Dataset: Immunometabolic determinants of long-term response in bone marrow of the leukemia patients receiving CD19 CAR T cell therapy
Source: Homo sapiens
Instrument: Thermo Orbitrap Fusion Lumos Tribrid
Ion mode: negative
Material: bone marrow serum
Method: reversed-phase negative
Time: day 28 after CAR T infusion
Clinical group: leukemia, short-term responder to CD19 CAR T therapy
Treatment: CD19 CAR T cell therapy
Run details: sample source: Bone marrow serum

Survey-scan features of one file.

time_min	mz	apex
11.46	435.0274	9.3e5
11.46	543.0467	8.1e5
11.46	467.0340	8.1e5
11.46	441.0185	7.5e5
11.46	347.0139	7.1e5
11.46	354.9832	7.0e5
11.46	505.0318	6.0e5
11.46	159.0074	5.8e5
11.46	391.0204	5.7e5
11.46	465.0550	5.0e5
11.46	307.0188	4.8e5
11.46	236.9960	4.6e5
11.46	597.0557	4.5e5
11.46	253.0103	4.4e5
11.46	407.0334	4.1e5
11.46	277.0101	3.6e5
11.47	467.0145	1.1e6
11.47	302.9880	9.9e5
11.47	429.0179	8.8e5
11.47	312.9916	6.9e5
11.47	425.0245	6.8e5
11.47	127.0012	6.4e5
11.47	271.0007	6.3e5
11.47	186.9988	5.8e5
11.47	245.0033	5.5e5
11.47	605.0267	5.1e5
11.47	191.0135	5.1e5
11.47	231.0056	5.0e5
11.47	173.0030	4.9e5
11.47	229.0095	4.8e5
11.47	531.0472	4.3e5
11.47	328.9857	4.2e5
11.47	621.0384	3.7e5
11.48	371.0141	1.3e6
11.48	419.0329	1.3e6
11.48	403.0017	1.1e6
11.48	170.9875	1.1e6
11.48	209.0041	1.0e6
11.48	333.0171	8.1e5
11.48	152.9969	8.0e5
